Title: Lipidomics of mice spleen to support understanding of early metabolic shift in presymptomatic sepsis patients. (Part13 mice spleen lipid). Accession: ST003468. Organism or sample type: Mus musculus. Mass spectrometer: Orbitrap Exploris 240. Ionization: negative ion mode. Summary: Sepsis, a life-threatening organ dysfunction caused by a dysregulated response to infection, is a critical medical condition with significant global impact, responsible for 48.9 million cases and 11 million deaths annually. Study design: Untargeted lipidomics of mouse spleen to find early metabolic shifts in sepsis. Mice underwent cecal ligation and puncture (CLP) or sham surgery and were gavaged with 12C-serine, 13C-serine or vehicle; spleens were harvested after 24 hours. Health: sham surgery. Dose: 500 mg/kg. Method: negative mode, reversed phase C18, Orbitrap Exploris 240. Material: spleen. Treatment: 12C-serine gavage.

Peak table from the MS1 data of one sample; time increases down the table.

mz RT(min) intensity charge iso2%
958.056 8.20 2.2e5 1 97
962.050 8.20 1.4e5 1 -
850.482 8.20 1.1e5 - -
1026.520 8.20 1.1e5 - -
790.557 8.21 2.7e5 - -
844.472 8.21 2.4e5 - -
958.533 8.21 1.9e5 - -
839.185 8.21 1.5e5 - -
521.083 8.22 8.7e5 1 -
782.494 8.22 3.3e5 1 -
912.453 8.22 1.5e5 - -
803.197 8.22 1.1e5 - -
810.566 8.23 8.7e5 1 14
830.582 8.25 3.9e5 - -
879.194 8.25 3.8e5 1 73
897.565 8.25 1.2e5 - -
523.081 8.26 2.6e5 1 -
1056.047 8.26 1.1e5 1 -
898.461 8.26 1.0e5 - -
1147.094 8.26 1.0e5 1 -
595.100 8.27 2.8e5 1 41
866.457 8.27 1.3e5 1 -
1132.138 8.27 1.2e5 1 -
829.193 8.27 9.9e4 1 -
877.121 8.27 9.9e4 - -
882.487 8.28 3.5e5 1 14
795.166 8.28 2.9e5 1 35
757.191 8.28 2.1e5 1 54
1012.445 8.28 1.7e5 1 -
491.359 8.28 1.7e5 1 -
830.474 8.28 1.5e5 - -
950.475 8.28 1.1e5 - -
503.140 8.28 1.0e5 - -
806.469 8.28 9.8e4 - -
876.470 8.29 6.8e5 1 16
636.278 8.29 3.6e5 1 -
492.109 8.29 2.9e5 - -
793.169 8.29 2.8e5 - -
794.169 8.29 2.5e5 - -
1087.128 8.29 2.1e5 1 35
821.187 8.29 1.9e5 - -
895.084 8.29 1.7e5 1 38
822.185 8.29 1.6e5 1 -
445.084 8.29 1.5e5 1 -
831.485 8.29 1.4e5 1 -
860.492 8.29 1.3e5 - -
845.477 8.29 1.1e5 - -
1494.031 8.29 1.1e5 1 -
879.123 8.29 1.0e5 1 -
944.457 8.30 4.1e5 1 21
902.113 8.30 3.5e5 1 57
937.181 8.30 2.6e5 1 72
820.187 8.30 2.2e5 - -
1006.427 8.30 1.9e5 - -
421.226 8.30 1.8e5 - -
1085.127 8.30 1.8e5 1 -
891.436 8.30 1.3e5 1 -
496.103 8.30 1.1e5 - -
934.432 8.30 1.1e5 1 47
892.085 8.31 3.1e5 1 104
1074.416 8.31 1.2e5 - -
908.487 8.31 1.1e5 1 -
804.471 8.32 2.0e5 1 -
836.583 8.33 1.1e5 1 -
616.224 8.33 1.0e5 - -
893.155 8.34 5.2e5 1 77
568.495 8.34 1.3e5 1 -
899.564 8.34 1.1e5 1 -
494.106 8.36 2.4e5 - -
929.132 8.37 1.2e5 1 -
1007.149 8.38 1.3e5 1 67
746.579 8.38 1.0e5 - -
221.842 8.40 5.5e5 - -
931.137 8.40 1.3e5 1 77
992.072 8.40 1.2e5 1 77
817.157 8.41 1.8e5 1 -
871.570 8.41 1.2e5 1 -
834.526 8.44 1.0e5 - -
219.845 8.45 8.4e5 - -
840.575 8.45 3.3e5 1 15
776.522 8.45 2.0e5 1 18
819.156 8.45 1.2e5 1 25
870.483 8.45 9.8e4 1 -
790.537 8.47 5.4e5 1 13
774.534 8.47 3.7e5 - -
836.541 8.47 3.4e5 1 16
762.565 8.47 2.7e5 1 -
223.840 8.47 1.1e5 - -
808.510 8.49 1.5e5 - -
259.816 8.49 9.9e4 - -
257.819 8.50 2.4e5 - -
953.122 8.51 1.8e5 - -
1097.086 8.51 1.7e5 1 82
255.822 8.52 2.3e5 - -
840.516 8.52 2.3e5 1 18
954.123 8.52 1.7e5 1 49
1107.980 8.53 1.9e5 1 52
1118.009 8.53 1.2e5 1 45
1116.012 8.53 1.1e5 1 -
902.483 8.54 1.4e5 - -
1105.982 8.54 1.2e5 1 -
207.837 8.59 5.6e5 - -
205.840 8.59 5.2e5 - -
242.943 8.59 3.2e5 - -
219.892 8.59 1.5e5 - -
722.513 8.63 1.7e5 - -
942.538 8.64 1.3e5 - -
880.566 8.67 2.2e5 1 16
814.587 8.69 3.1e5 1 -
947.181 8.71 2.0e5 1 72
1007.145 8.71 1.0e5 1 81
297.869 8.71 9.9e4 - -
743.139 8.72 2.6e5 1 71
209.834 8.72 1.9e5 - -
833.188 8.72 1.0e5 1 63
299.866 8.72 1.0e5 - -
1026.071 8.73 1.3e5 1 107
221.889 8.74 1.3e5 - -
303.939 8.76 1.5e5 - -
869.165 8.78 1.0e5 1 95
778.560 8.79 3.3e5 1 13
709.551 8.79 2.3e5 1 13
263.889 8.80 1.6e5 - -
261.892 8.81 2.6e5 - -
969.557 8.81 1.1e5 - -
313.968 8.81 1.0e5 - -
913.581 8.82 3.7e5 1 17
816.576 8.82 2.6e5 1 -
1036.541 8.82 1.1e5 1 -
764.523 8.84 4.6e5 1 -
215.868 8.84 4.5e5 - -
217.866 8.84 2.9e5 - -
229.921 8.84 2.7e5 - -
231.918 8.84 1.7e5 - -
968.554 8.86 2.0e5 - -
974.571 8.86 1.1e5 - -
740.523 8.87 5.6e5 1 11
906.584 8.87 3.6e5 1 -
775.547 8.90 2.4e5 - -
502.138 8.92 4.0e5 - -
504.135 8.92 2.5e5 - -
798.544 8.92 2.2e5 1 23
803.105 8.92 1.4e5 1 50
308.908 8.92 1.3e5 - -
607.328 8.92 1.3e5 - -
1133.132 8.92 1.2e5 1 -
926.475 8.92 1.2e5 - -
893.154 8.93 2.6e5 1 69
782.470 8.93 1.2e5 1 -
989.448 8.93 1.1e5 1 -
421.226 8.94 2.2e5 1 -
1013.088 8.94 1.8e5 - -
1015.088 8.94 1.7e5 1 -
1131.133 8.94 1.4e5 - -
936.431 8.94 1.0e5 1 50
512.166 8.95 2.7e5 - -
930.622 8.95 2.1e5 1 -
491.359 8.95 2.1e5 1 -
995.076 8.95 1.8e5 1 87
807.485 8.95 1.7e5 1 -
953.230 8.95 1.5e5 1 -
981.426 8.95 1.4e5 - -
1050.416 8.95 1.4e5 1 -
785.509 8.95 1.1e5 - -
848.457 8.95 1.1e5 1 -
1446.034 8.97 3.0e5 1 40
780.471 8.97 2.6e5 1 -
988.444 8.97 2.1e5 - -
982.428 8.97 2.0e5 1 22
867.435 8.97 1.9e5 1 -
806.474 8.97 1.8e5 - -
836.493 8.97 1.7e5 1 36
1132.134 8.97 1.6e5 - -
842.456 8.97 1.3e5 - -
1468.010 8.97 9.9e4 1 64
856.494 8.97 9.8e4 - -
920.457 8.98 5.3e5 1 -
858.486 8.98 4.3e5 1 14
884.488 8.98 2.0e5 1 -
1014.088 8.98 1.8e5 - -
865.616 8.98 1.1e5 - -
820.479 8.99 2.4e5 1 16
910.433 8.99 1.2e5 - -
241.946 8.99 1.0e5 - -
922.579 9.00 1.6e5 1 -
843.584 9.01 1.7e5 1 -
1091.124 9.01 1.4e5 - -
998.087 9.01 1.4e5 1 42
788.581 9.02 8.1e5 1 -
1008.123 9.02 2.1e5 - -
977.171 9.04 1.3e5 1 68
1021.200 9.05 4.5e5 1 74
943.184 9.05 3.8e5 1 107
970.203 9.05 2.7e5 1 76
889.196 9.05 1.8e5 1 70
946.577 9.05 1.4e5 1 -
1009.124 9.05 1.3e5 1 -
1025.159 9.06 6.4e5 - -
730.107 9.06 3.7e5 - -
1006.123 9.06 2.6e5 1 -
